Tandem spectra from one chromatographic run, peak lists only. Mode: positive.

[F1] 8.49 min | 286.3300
MZ                    RelativeIntensity (%)
102.0981              74
108.1100              36
109.0703              30
110.9849              34
111.0876              30
117.0781              36
117.1126              30
128.1145              34
130.1342              38
143.0889              30
144.1456              34
156.1477              31
158.1188              30
159.1818              39
163.1184              38
184.1407              31
192.2004              34
225.1783              44
239.1027              39
284.2607              34
284.3165              100
284.3396              39

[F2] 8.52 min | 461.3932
MZ                    RelativeIntensity (%)
121.1139              36
128.9630              38
135.1220              37
179.1911              39
187.1192              62
193.0958              36
196.1276              41
222.1451              38
225.1455              35
247.1845              46
251.1558              54
275.1498              35
307.3118              35
321.1812              38
327.2416              34
327.2920              39
330.2261              34
381.1993              35
401.2872              37
403.3125              34
459.3818              50
461.3928              100

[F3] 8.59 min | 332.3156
MZ                    RelativeIntensity (%)
97.1152               26
106.0770              38
119.0918              74
121.9037              58
122.9498              62
123.0867              78
125.0711              50
139.1192              78
150.0964              32
157.1118              42
159.0462              78
162.0728              84
171.0916              70
177.1030              100
187.1211              88
194.0148              50
267.2015              78
282.8663              68
287.1743              72
295.2137              64
317.2303              44
328.2325              90

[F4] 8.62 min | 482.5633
MZ                    RelativeIntensity (%)
112.1264              14
113.0620              18
125.1534              17
142.9032              15
151.0881              14
153.1404              14
164.1063              17
165.0894              16
203.1101              16
213.0291              18
242.2988              16
249.1630              14
254.3014              18
258.3047              16
287.3396              25
291.2498              15
352.2251              15
422.3636              15
464.5631              18
478.7389              15
480.5634              14
482.5661              100

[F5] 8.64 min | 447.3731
MZ                    RelativeIntensity (%)
108.9955              44
134.9971              39
153.1355              45
161.1037              41
179.0846              40
188.0343              38
203.1101              38
207.1467              57
237.1799              45
279.2025              39
289.2660              38
302.1970              45
337.1964              46
340.2515              49
357.2035              40
363.2365              42
373.3280              38
399.2685              39
445.2713              100
445.3492              92
445.3905              80
447.3749              80

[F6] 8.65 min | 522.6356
MZ                    RelativeIntensity (%)
121.1120              10
143.1150              11
149.1153              9
164.0884              11
180.1382              10
207.1410              12
217.1421              12
226.9680              12
234.1244              9
248.1398              10
249.2102              9
264.1402              20
321.2204              11
325.1350              13
357.2561              10
364.1740              11
411.4961              10
427.1632              9
455.3191              10
482.2838              11
517.3729              11
522.6344              100

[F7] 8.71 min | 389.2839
MZ                    RelativeIntensity (%)
109.0724              64
123.0458              63
123.1265              73
153.0616              59
153.1059              56
159.1266              74
161.0228              67
186.9360              61
220.2298              64
251.1463              59
253.1755              100
278.1758              57
279.1560              63
289.2118              60
310.2182              60
327.2483              56
328.2253              61
332.2148              77
345.2299              61
347.1927              56
387.2478              100
387.2780              89

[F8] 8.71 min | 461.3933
MZ                    RelativeIntensity (%)
108.0810              49
111.0478              47
137.0655              55
137.1098              59
139.0255              60
191.1195              54
207.1123              47
218.0993              52
259.1582              51
284.3076              47
302.1970              47
331.2867              53
348.1985              52
392.3080              53
403.2667              47
415.2637              58
442.4655              62
443.2362              57
459.3102              71
459.3874              94
459.4028              100
461.3916              73

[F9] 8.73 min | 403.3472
MZ                    RelativeIntensity (%)
109.0703              82
109.1140              53
126.1463              47
177.1745              52
191.0816              49
207.1553              46
215.0617              41
215.1347              44
238.1004              47
241.2156              49
242.9437              49
275.1795              46
313.1876              48
314.2735              51
319.2471              40
343.2211              47
344.2468              41
347.2595              45
359.1812              59
401.2539              48
401.2988              68
401.3303              100

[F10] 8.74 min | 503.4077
MZ                    RelativeIntensity (%)
109.0745              45
119.0896              43
140.0810              40
165.0664              41
193.0993              51
202.1750              43
262.0855              39
291.2548              79
294.1886              46
319.2578              42
365.1471              52
370.3649              46
418.8326              46
443.2937              42
443.3792              90
447.3229              40
467.3535              46
500.3077              43
500.4174              49
501.3622              66
501.4262              100
501.4767              41

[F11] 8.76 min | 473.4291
MZ                    RelativeIntensity (%)
125.0666              16
135.0150              15
149.1080              19
164.9334              15
172.1230              15
174.1198              16
195.0809              18
221.1405              17
242.9375              15
251.0706              19
255.2287              15
264.0645              25
275.2224              15
288.0553              15
333.2350              16
371.1659              18
379.3167              16
402.2858              16
418.4050              15
471.2860              22
471.4074              43
473.4268              100

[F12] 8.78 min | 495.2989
MZ                    RelativeIntensity (%)
111.0478              13
135.1174              13
136.0583              13
149.1396              14
156.1466              14
175.0982              14
189.1003              17
193.1701              14
210.1483              13
220.9451              13
251.1321              14
291.1478              13
294.9094              13
307.2175              16
322.2308              13
335.3166              13
352.9838              13
367.7265              17
379.3129              15
448.3212              18
493.3235              20
495.2989              100

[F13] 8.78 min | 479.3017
MZ                    RelativeIntensity (%)
109.1036              24
151.1559              23
163.0040              25
180.1543              24
181.1736              23
191.1256              32
191.1889              24
205.2089              41
226.2633              25
240.2805              28
254.2993              74
258.3029              23
357.3765              28
371.1851              27
376.2180              23
387.3484              25
421.2680              25
424.2761              26
425.2263              26
464.5530              53
476.4204              29
479.3007              100

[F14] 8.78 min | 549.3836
MZ                    RelativeIntensity (%)
109.1098              32
123.0492              33
141.1029              39
177.0977              33
179.0872              29
180.1169              33
204.1155              32
225.0913              100
248.1147              29
263.2565              32
307.2315              33
319.6954              37
375.3515              39
427.4430              36
445.2919              33
489.3477              67
492.5932              41
546.4229              31
546.8148              36
547.3862              43
547.4724              43
549.3853              90

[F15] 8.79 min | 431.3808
MZ                    RelativeIntensity (%)
90.9834               60
123.0911              32
158.9728              32
165.0664              41
171.0526              32
215.0704              36
226.9560              43
252.1346              35
273.1592              32
282.1470              43
293.1960              36
345.1531              35
345.3038              32
361.2248              39
365.2117              34
371.3232              44
373.3343              33
413.3150              56
415.1218              34
428.2170              34
429.2760              43
431.3795              100

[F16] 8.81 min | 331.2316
MZ                    RelativeIntensity (%)
105.0769              44
118.9745              45
132.0165              37
132.9926              37
135.1243              43
143.0960              47
150.1037              38
157.1143              33
161.1416              47
197.0011              45
198.1453              31
201.9911              42
206.1024              40
233.1113              39
234.0848              49
261.1937              42
269.1736              35
295.1145              39
303.0072              35
311.3445              36
329.2213              37
331.2322              100

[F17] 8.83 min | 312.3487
MZ                    RelativeIntensity (%)
105.0769              26
109.0745              22
121.1073              26
123.0859              17
151.1590              18
152.0953              19
184.9357              22
195.1170              14
196.9899              20
201.0869              23
205.0379              21
227.0699              16
256.2792              15
257.2807              17
269.2879              19
275.0739              16
288.2141              15
289.1779              16
295.1043              18
299.1666              21
310.3330              28
312.3490              100

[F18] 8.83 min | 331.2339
MZ                    RelativeIntensity (%)
117.0845              61
123.0866              69
123.1243              67
131.0942              80
135.1243              92
145.1078              63
166.0319              88
193.0954              24
205.1319              75
207.0894              75
229.1743              94
231.8215              29
258.2010              80
273.1592              75
273.2151              82
280.9480              65
295.1658              63
309.2128              100
323.9266              27
329.2177              82
329.2755              67

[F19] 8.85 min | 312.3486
MZ                    RelativeIntensity (%)
96.0940               21
121.0810              20
126.1038              23
147.0854              15
150.1013              13
155.1166              20
181.9755              22
193.0899              14
214.1548              9
226.1381              17
238.0942              26
258.2906              17
312.3477              100

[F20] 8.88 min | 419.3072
MZ                    RelativeIntensity (%)
116.0595              31
140.9706              25
143.0150              30
169.0562              26
171.0838              25
180.1142              28
181.0878              30
193.1010              34
240.9282              46
257.9005              29
289.2287              25
309.2268              28
333.2232              26
335.2109              31
343.2245              25
359.2377              35
384.7321              33
401.3328              26
417.2806              46
417.3361              30
417.3893              30
419.3041              100

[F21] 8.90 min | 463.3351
MZ                    RelativeIntensity (%)
49.9285               15
123.0602              19
137.1388              15
155.0701              16
195.1059              15
199.0457              15
201.1913              18
221.1168              15
221.1523              20
249.1316              15
259.1005              15
279.1693              17
291.2497              15
322.3094              20
364.2917              15
404.0323              21
443.3996              15
457.9689              15
461.2482              24
461.3634              26
461.3930              16
463.3338              100

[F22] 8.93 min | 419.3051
MZ                    RelativeIntensity (%)
107.0863              17
125.0265              18
155.0800              16
165.1763              17
176.8488              15
193.0884              18
195.1532              16
215.1204              15
221.2440              16
237.1645              15
279.1493              16
294.1510              18
305.2599              16
309.2233              16
317.8723              18
335.2583              17
353.2693              20
392.3159              15
401.3322              23
402.2299              16
417.3255              30
419.3069              100

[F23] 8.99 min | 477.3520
MZ                    RelativeIntensity (%)
107.0962              19
109.1119              19
137.0678              18
153.0637              24
193.0954              27
236.1510              24
239.1088              20
249.1248              18
263.1532              20
281.1448              24
363.2857              19
365.2207              78
387.3560              18
389.2232              18
390.3353              18
403.2435              19
442.3566              22
464.5514              18
474.4109              23
475.3266              26
475.4618              22
477.3554              100

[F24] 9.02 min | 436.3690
MZ                    RelativeIntensity (%)
109.1119              61
111.0876              63
111.1254              79
113.0046              63
124.0758              82
136.0836              74
163.1565              71
192.2086              73
193.1286              63
206.1673              87
221.1375              63
223.1425              65
239.1026              65
253.1691              100
264.1842              63
265.1167              66
278.2255              73
307.1721              66
323.2462              97
325.2798              77
335.2036              79
343.3130              73

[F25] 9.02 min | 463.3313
MZ                    RelativeIntensity (%)
123.0491              73
147.1264              78
161.1062              68
167.0850              67
177.1003              65
199.1637              95
237.1523              100
245.1763              83
249.1190              67
261.1743              71
270.2686              87
283.8111              70
287.2180              71
291.1580              70
305.2564              70
330.2718              76
359.2905              79
377.2920              79
387.2857              71
425.3796              70
428.3446              67
461.3870              90

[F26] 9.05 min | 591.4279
MZ                    RelativeIntensity (%)
105.0748              33
133.1021              31
151.1590              29
179.1165              29
286.2740              29
343.9698              35
347.2854              27
361.3080              32
393.2586              27
406.3440              30
427.3236              30
445.3842              32
479.3062              29
482.5673              27
503.4407              27
529.2938              27
533.6438              41
588.3766              32
588.4831              44
589.4532              69
589.5097              78
591.4286              100

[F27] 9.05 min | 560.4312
MZ                    RelativeIntensity (%)
64.9818               36
123.0514              41
197.0941              100
205.1690              38
215.0412              37
249.1975              37
270.2966              54
276.1411              46
288.9444              48
351.2134              46
403.3564              41
419.3419              38
448.2966              61
452.2732              39
459.3883              41
498.4039              39
503.3692              57
528.3097              36
557.4600              36
557.5421              41
558.4243              82
558.4632              69

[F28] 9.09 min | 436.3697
MZ                    RelativeIntensity (%)
123.0889              59
135.0479              76
136.0862              69
137.1074              59
147.1240              66
150.0939              69
151.1223              65
151.1737              61
164.1151              64
191.1201              64
197.0569              77
210.0992              85
214.2672              96
220.1870              62
278.2253              100
321.2346              64
367.3563              70
371.1965              74
377.2997              68
394.3014              61
434.3174              62
434.3319              97

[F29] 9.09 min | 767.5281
MZ                    RelativeIntensity (%)
117.0970              17
184.0872              54
210.8066              23
226.9681              29
240.0855              19
243.9623              15
309.1918              16
318.2343              15
324.1451              20
346.3364              15
361.0092              17
375.2542              15
424.9364              15
430.9493              22
469.3780              16
471.7873              16
482.5720              24
483.5676              19
487.3479              18
491.2797              16
703.5637              16
767.5234              100

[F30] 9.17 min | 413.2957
MZ                    RelativeIntensity (%)
109.0724              54
109.1077              52
111.0100              41
121.1116              44
123.0558              45
133.1073              40
147.1264              43
152.1591              100
163.1591              42
173.8309              61
176.1136              38
191.1586              49
204.0785              43
225.0916              47
281.1248              41
287.1101              54
300.8524              47
301.1605              39
347.1741              46
357.1958              44
385.2085              47
411.3823              42

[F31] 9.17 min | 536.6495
MZ                    RelativeIntensity (%)
137.1098              4
205.0635              4
225.1275              5
236.1465              12
237.2258              4
245.2074              4
268.3088              4
283.3418              4
338.3046              4
349.9575              4
380.3020              4
435.8167              4
479.9763              4
491.2929              4
495.1033              4
495.3344              100
496.3369              26
497.3373              10
533.3890              6
533.4756              5
534.8944              4
536.6524              44

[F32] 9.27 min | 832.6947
MZ                    RelativeIntensity (%)
149.1444              10
155.1257              9
175.1429              11
197.1379              7
226.9702              17
229.1622              7
291.2700              8
338.3632              17
360.3470              44
361.3478              7
361.3836              7
362.2908              9
373.2471              7
438.5372              48
495.3341              100
495.4665              8
496.3344              41
497.3376              8
772.5635              7
773.5840              8
830.5367              9
830.6796              10

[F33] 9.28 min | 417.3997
MZ                    RelativeIntensity (%)
99.0450               25
129.1076              26
177.1268              26
184.1082              32
197.0876              28
219.1528              28
263.1499              25
280.1611              26
281.1982              28
291.1817              26
303.2254              27
309.1672              30
318.2449              27
357.3463              40
359.2394              24
359.2829              49
371.2655              31
383.2655              25
401.3343              50
405.2369              26
415.3368              31
417.3965              100

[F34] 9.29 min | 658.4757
MZ                    RelativeIntensity (%)
144.0858              5
269.2355              5
286.3282              5
292.1742              11
293.1891              8
319.1830              8
319.2140              6
319.2372              6
321.1775              7
333.2894              5
414.2461              5
486.3114              7
517.4395              7
519.4351              5
546.3738              6
547.3528              6
598.4512              11
599.4587              5
600.4706              5
655.5484              9
656.5145              10
658.4805              100

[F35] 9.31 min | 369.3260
MZ                    RelativeIntensity (%)
99.0505               56
109.0703              28
111.0834              29
125.1088              26
127.0458              100
128.0529              34
173.1048              27
180.1195              22
180.9057              28
190.0923              29
195.1142              29
197.1267              25
207.1495              26
228.1990              31
239.1303              26
254.2407              24
256.0370              26
296.1822              36
301.1942              24
305.1799              29
354.1102              32
367.2419              31

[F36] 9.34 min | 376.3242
MZ                    RelativeIntensity (%)
109.1119              57
121.1116              57
139.1003              72
155.1370              92
189.1330              61
192.1727              64
194.1173              59
209.0963              55
209.1740              76
219.1204              57
249.1252              57
279.2290              66
293.1482              61
317.2373              58
318.3017              64
319.1830              100
319.2569              70
333.1586              57
346.1438              58
357.9561              78
360.2191              61
374.2861              64

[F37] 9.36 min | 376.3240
MZ                    RelativeIntensity (%)
114.0950              69
123.0911              56
137.0653              63
137.1097              75
152.0854              76
153.0837              85
193.0954              54
197.0848              63
198.2405              56
221.1789              90
223.1072              59
235.1579              84
253.1216              65
293.3391              62
303.2219              68
317.2266              56
319.2399              68
330.2296              57
331.1960              56
357.2146              56
359.2489              100
374.3169              60

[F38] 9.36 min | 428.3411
MZ                    RelativeIntensity (%)
110.1121              50
111.0456              58
125.1022              50
158.9774              100
159.1240              58
163.0904              50
171.1332              53
189.0427              60
231.1522              64
255.2541              69
256.1931              76
280.9980              60
304.2279              54
325.1492              58
329.2429              53
342.2701              58
343.2097              53
346.2549              62
357.2635              54
369.2527              50
373.2587              54
409.1776              50

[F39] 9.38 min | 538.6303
MZ                    RelativeIntensity (%)
107.0982              10
123.1220              10
155.0750              10
197.1239              11
200.9648              11
243.1515              11
282.3354              10
285.3262              10
286.3315              19
287.1573              10
305.1555              10
353.2081              10
422.3471              10
473.4202              12
492.5893              18
495.2972              11
495.3456              15
520.6199              18
536.3646              10
536.4320              10
536.6483              64
538.6292              100

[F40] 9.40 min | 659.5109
MZ                    RelativeIntensity (%)
175.1640              23
190.1582              21
235.1091              22
248.1617              23
276.9090              22
279.1093              24
305.1669              23
321.1382              28
321.1918              38
321.2239              24
326.3566              22
361.3609              23
396.0858              22
474.4238              22
496.3352              22
575.9240              25
599.4810              41
602.4515              22
657.4044              25
657.5645              48
657.6132              27
659.5121              100

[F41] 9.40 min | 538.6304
MZ                    RelativeIntensity (%)
121.1138              11
124.1312              12
172.1319              10
191.1944              10
213.1830              11
255.1333              10
259.1389              14
271.2829              19
282.3354              18
286.3310              11
299.2112              10
315.1314              10
408.2922              10
457.6536              11
479.5665              18
492.5803              21
495.3030              11
496.3363              16
501.4211              12
520.6087              32
536.6471              57
538.6309              100

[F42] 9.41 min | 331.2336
MZ                    RelativeIntensity (%)
217.0658              19
229.1170              20
235.1182              19
240.2859              26
240.8972              30
242.2554              19
263.1402              33
275.1860              6
303.2947              26
329.2259              48
331.2366              100

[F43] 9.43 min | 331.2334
MZ                    RelativeIntensity (%)
119.0917              23
134.0436              27
134.1058              25
135.0572              42
135.0826              21
138.8328              7
139.9703              26
161.1390              27
169.0177              22
177.0394              32
179.1671              31
193.7847              20
206.0194              16
221.0871              19
240.2833              25
276.1179              25
290.1704              24
301.1217              24
303.3259              8
306.3284              19
329.2320              33
331.2337              100

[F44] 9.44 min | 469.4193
MZ                    RelativeIntensity (%)
113.0694              16
116.0573              16
134.9855              17
137.1447              24
172.1290              27
173.1257              14
175.1297              13
184.9004              13
198.1397              18
241.1197              13
261.1582              14
277.0978              14
284.3176              14
295.2068              20
347.2445              14
385.2397              15
403.3483              18
409.2500              14
413.2663              14
455.4000              14
467.5641              14
469.4195              100

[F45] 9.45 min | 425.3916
MZ                    RelativeIntensity (%)
104.0794              9
112.0695              9
121.1138              11
123.0947              13
141.0650              10
151.1565              9
155.1172              9
160.9773              9
163.1184              10
167.0413              12
174.0409              10
189.1467              11
200.9062              11
233.1021              10
253.1596              11
261.1357              9
294.1339              10
333.2277              9
343.1618              10
382.2413              9
385.2046              9
425.3894              100

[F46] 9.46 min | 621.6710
MZ                    RelativeIntensity (%)
77.9852               24
111.1253              36
113.1403              23
136.1246              42
149.0885              30
149.1409              36
152.1591              24
165.0996              23
199.2030              24
223.0834              26
233.1963              25
248.2683              26
251.1904              34
268.2860              25
287.3260              30
291.2564              24
321.3319              51
338.3644              100
339.3730              52
619.4471              55
619.4902              35
619.5412              27

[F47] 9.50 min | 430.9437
MZ                    RelativeIntensity (%)
158.9735              100
159.0110              13
164.0858              14
164.1240              12
183.1534              14
193.1009              13
197.1491              13
210.0847              16
214.1781              13
226.9683              67
228.9664              14
299.2147              13
302.1726              13
331.9862              14
373.2663              12
381.6500              16
393.3612              13
395.7571              15
429.2294              16
429.3046              27
429.3690              35
429.4014              41

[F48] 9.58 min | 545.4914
MZ                    RelativeIntensity (%)
101.0618              16
189.1933              19
207.1519              17
263.1499              16
277.1672              16
321.1953              17
375.2347              16
430.3944              16
441.3231              16
447.3859              28
457.4640              26
458.4826              20
473.4121              17
483.4785              23
485.4339              20
487.4495              17
529.4998              17
542.4584              22
543.4410              29
543.4796              74
543.5200              27
545.4867              100

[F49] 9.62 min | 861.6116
MZ                    RelativeIntensity (%)
153.0984              38
226.9652              99
288.9443              40
354.3925              40
415.2019              79
416.2092              47
467.5693              67
471.2707              100
482.5650              73
485.5611              33
510.5983              93
527.3405              94
528.3419              82
563.2722              34
564.2640              37
565.2767              34
581.2880              82
619.3329              44
637.3408              48
640.3699              34
675.4138              38
732.4644              45

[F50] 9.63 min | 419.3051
MZ                    RelativeIntensity (%)
120.9977              22
121.0415              22
123.0447              22
124.1290              23
149.0350              22
180.1088              27
189.1084              24
193.0939              42
217.0892              24
219.0703              24
223.1170              22
237.1277              21
249.1661              25
250.1347              22
291.1715              24
303.2982              22
321.1668              23
360.2871              22
391.3111              22
417.3236              43
417.3940              53
419.3045              100

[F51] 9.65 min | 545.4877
MZ                    RelativeIntensity (%)
106.0790              13
123.0491              17
143.1007              13
150.0354              14
169.0565              13
193.0969              24
210.1958              13
225.0916              14
229.7471              17
277.2038              16
312.7051              16
331.2141              13
457.4674              24
485.4997              18
499.4753              20
501.4568              14
527.4787              34
528.4837              26
543.4335              14
543.4764              43
543.8510              16
545.4894              100

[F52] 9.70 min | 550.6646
MZ                    RelativeIntensity (%)
91.9924               12
123.0933              12
125.1400              10
149.1371              10
160.1375              10
177.1373              12
191.1926              12
253.2958              10
282.2773              10
313.1993              17
351.2395              11
404.2362              11
411.8796              10
430.9396              11
492.5925              11
499.4817              10
547.3339              12
547.4972              14
548.3850              11
548.6174              14
548.6593              10
550.6691              100

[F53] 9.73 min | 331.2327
MZ                    RelativeIntensity (%)
61.0090               18
115.0879              17
123.0867              17
145.0119              18
150.1402              23
163.0853              20
177.1347              31
182.0963              17
198.0920              14
198.1369              27
239.2565              8
245.1233              15
273.1854              13
301.1804              25
311.2847              29
329.2195              32
331.2289              100

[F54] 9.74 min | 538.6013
MZ                    RelativeIntensity (%)
109.1098              9
111.0498              7
137.1097              7
209.0963              7
213.1804              7
219.1086              7
254.3010              28
280.3444              8
282.3319              12
283.3340              8
292.1743              7
473.2366              7
492.5834              100
493.5855              41
494.5836              10
520.5774              20
521.5875              14
521.6357              13
535.9221              7
536.3394              8
536.6151              54
536.6470              50

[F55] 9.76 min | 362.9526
MZ                    RelativeIntensity (%)
64.9448               15
107.0941              18
109.1098              17
132.9948              18
158.9741              78
159.9788              15
191.0981              16
191.1201              16
212.1032              16
226.9688              40
233.1446              15
293.1924              30
295.0392              17
295.1383              15
296.3672              17
301.2391              21
305.1863              16
344.1802              16
360.2947              17
361.1551              26
361.2585              68
361.3004              100

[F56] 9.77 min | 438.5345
MZ                    RelativeIntensity (%)
95.0937               9
103.0868              9
111.1253              11
121.1116              10
123.1264              24
128.9629              9
163.1590              11
175.0428              9
181.0985              10
187.1264              10
194.1035              12
200.8780              9
228.1659              10
248.1899              10
265.1847              9
279.1692              9
301.0664              10
308.7299              11
349.2503              9
363.3197              10
436.2614              9
438.5325              100

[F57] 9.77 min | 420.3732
MZ                    RelativeIntensity (%)
111.0506              37
122.0680              43
123.0513              39
141.0627              41
149.0326              41
171.0785              38
174.9875              57
194.0979              43
224.1460              42
235.0755              37
247.1812              42
305.1694              42
331.3156              61
339.3625              42
351.4111              39
357.1957              42
361.3004              46
417.2921              43
417.3266              100
418.2946              56
418.3227              66
420.3678              70

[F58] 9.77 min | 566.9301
MZ                    RelativeIntensity (%)
92.0631               11
156.9969              14
158.9792              18
226.8510              16
226.9653              100
227.1298              12
259.1549              12
275.1926              12
282.3387              22
411.2012              15
443.5001              11
457.2831              11
506.3493              11
520.6133              39
521.6177              27
522.6290              15
544.7778              13
548.6160              15
563.4115              13
564.4139              12
564.6904              15
565.4226              21

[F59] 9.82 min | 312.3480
MZ                    RelativeIntensity (%)
92.9494               12
102.1010              8
110.1058              8
136.1233              17
145.0071              10
157.0319              13
158.0787              11
178.9992              13
195.0586              8
199.0766              12
296.1925              9
301.0906              10
312.3464              100

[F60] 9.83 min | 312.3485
MZ                    RelativeIntensity (%)
109.0700              7
110.1121              6
111.1232              7
131.1010              6
133.0361              7
138.1371              7
145.1125              7
149.1371              6
151.1027              7
155.1196              6
159.0236              6
170.0803              6
175.1166              6
182.2011              6
183.9624              8
187.1292              7
199.1524              10
214.1377              6
228.2862              7
266.2782              7
294.3342              9
312.3490              100

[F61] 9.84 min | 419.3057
MZ                    RelativeIntensity (%)
97.0720               11
115.0815              9
137.0678              11
200.8780              9
255.1237              10
277.1607              9
277.2042              10
281.1548              9
289.1711              11
295.2170              9
307.1759              9
314.2221              10
321.2203              9
329.2392              10
333.3185              11
358.3516              9
359.2489              15
359.2745              16
417.2854              22
417.3632              14
417.3995              14
419.3057              100

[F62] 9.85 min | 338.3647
MZ                    RelativeIntensity (%)
97.0701               38
121.1072              30
135.1289              41
137.1051              61
141.0958              35
152.1566              28
161.1263              48
161.1440              41
184.8003              36
186.2344              38
191.0871              41
198.0976              31
207.1184              25
209.0848              28
210.1366              36
219.1499              26
223.1101              24
275.1893              34
296.3501              30
301.1355              34
320.3649              35
338.3639              100

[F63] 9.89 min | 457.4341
MZ                    RelativeIntensity (%)
112.0568              14
130.1682              16
137.1051              14
149.1468              14
203.0362              15
207.1609              18
214.1781              15
215.1404              16
232.1185              15
257.1401              16
262.1531              17
273.1295              16
291.1953              15
293.0104              15
298.2342              15
315.1384              15
327.2234              18
345.3148              14
373.3086              17
455.2254              16
455.3492              14
457.4345              100

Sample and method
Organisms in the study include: Acropora, Porites
Instrument: maXis
Sample: setting: Malden island; material: coral or algae tissue disc; extract: 70% methanol; transect sample: E; method: maXis qTOF positive mode
Dataset: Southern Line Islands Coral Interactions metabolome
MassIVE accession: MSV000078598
